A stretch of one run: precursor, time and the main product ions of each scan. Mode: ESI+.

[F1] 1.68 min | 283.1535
mz:109.0632 int:94
mz:121.1052 int:104
mz:139.0380 int:151
mz:154.9429 int:94
mz:179.0983 int:120
mz:197.0761 int:82
mz:205.0862 int:88
mz:215.0204 int:88
mz:235.8834 int:116
mz:238.1142 int:138
mz:239.1577 int:151
mz:255.1455 int:104
mz:265.1391 int:129
mz:283.1494 int:1000

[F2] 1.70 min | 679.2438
mz:337.1027 int:479
mz:338.1050 int:97
mz:365.1354 int:1000
mz:366.1374 int:254

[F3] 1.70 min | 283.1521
mz:105.0347 int:60
mz:126.0532 int:83
mz:145.1111 int:74
mz:160.9889 int:69
mz:177.0028 int:58
mz:193.1662 int:60
mz:205.0389 int:65
mz:242.0396 int:65
mz:243.1727 int:69
mz:252.0868 int:98
mz:257.0791 int:69
mz:266.1017 int:62
mz:276.1594 int:58
mz:283.1501 int:1000

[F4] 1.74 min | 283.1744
mz:89.0593 int:1000
mz:107.0733 int:44
mz:133.0868 int:656
mz:146.9969 int:44
mz:172.0792 int:42
mz:177.1122 int:269
mz:178.1164 int:68
mz:185.8563 int:50
mz:195.1209 int:190
mz:239.1491 int:46
mz:247.2433 int:65
mz:272.0855 int:49
mz:273.0576 int:42
mz:283.1719 int:593

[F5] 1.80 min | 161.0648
mz:97.0665 int:29
mz:104.0384 int:36
mz:107.0887 int:27
mz:120.0001 int:21
mz:122.0432 int:40
mz:126.0424 int:166
mz:127.1112 int:24
mz:137.9855 int:26
mz:138.9909 int:37
mz:139.0510 int:155
mz:142.9969 int:22
mz:148.0557 int:191
mz:158.0199 int:26
mz:161.0639 int:1000

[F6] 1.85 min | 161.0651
mz:91.0237 int:14
mz:104.0360 int:13
mz:113.0369 int:48
mz:126.0449 int:90
mz:135.0465 int:21
mz:136.0520 int:15
mz:138.1029 int:14
mz:139.0525 int:152
mz:142.9987 int:16
mz:145.0156 int:18
mz:146.0170 int:11
mz:147.0557 int:13
mz:148.0580 int:43
mz:161.0645 int:1000

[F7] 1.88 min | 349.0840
mz:105.0339 int:62
mz:125.0574 int:75
mz:139.0404 int:53
mz:140.0717 int:57
mz:153.0543 int:224
mz:154.0627 int:100
mz:177.0410 int:96
mz:185.0803 int:649
mz:186.0850 int:91
mz:221.0701 int:58
mz:291.0743 int:115
mz:295.1828 int:53
mz:331.1179 int:53
mz:349.0844 int:1000

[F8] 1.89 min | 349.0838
mz:78.9026 int:38
mz:125.0580 int:48
mz:151.0346 int:37
mz:153.0562 int:98
mz:177.0450 int:60
mz:185.0821 int:690
mz:186.0851 int:189
mz:207.0540 int:42
mz:221.0698 int:107
mz:291.0679 int:44
mz:292.1673 int:36
mz:310.0923 int:35
mz:347.1597 int:79
mz:349.0829 int:1000

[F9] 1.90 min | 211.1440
mz:105.0327 int:286
mz:122.0269 int:52
mz:126.0559 int:55
mz:142.0514 int:79
mz:149.0579 int:493
mz:150.0652 int:78
mz:161.0657 int:73
mz:165.1357 int:129
mz:192.0944 int:66
mz:193.0449 int:47
mz:193.1335 int:799
mz:194.1374 int:136
mz:195.1497 int:92
mz:211.1414 int:1000

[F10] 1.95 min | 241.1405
mz:84.0795 int:72
mz:101.0544 int:72
mz:105.0341 int:116
mz:105.0706 int:83
mz:125.0940 int:78
mz:126.0908 int:80
mz:135.0840 int:139
mz:140.0579 int:78
mz:161.0607 int:133
mz:180.0980 int:75
mz:188.0703 int:94
mz:212.0930 int:69
mz:222.1206 int:97
mz:241.1394 int:1000

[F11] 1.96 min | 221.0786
mz:81.0670 int:70
mz:121.0611 int:73
mz:121.0987 int:89
mz:123.0869 int:76
mz:130.0620 int:76
mz:134.0597 int:73
mz:136.1095 int:67
mz:158.0979 int:92
mz:180.1018 int:86
mz:182.0960 int:76
mz:203.0635 int:76
mz:209.0727 int:108
mz:213.0767 int:89
mz:221.0797 int:1000

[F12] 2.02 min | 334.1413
mz:105.0331 int:93
mz:137.0594 int:48
mz:146.0643 int:62
mz:149.0592 int:1000
mz:150.0638 int:75
mz:167.0713 int:75
mz:188.0679 int:187
mz:205.0944 int:104
mz:332.1510 int:52
mz:334.1404 int:128

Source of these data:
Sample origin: Homo sapiens
Acquired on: maXis
Material: feces
Dataset: Danone fermentation study
Keywords: fecal, fermentation, fermented foods
Accession: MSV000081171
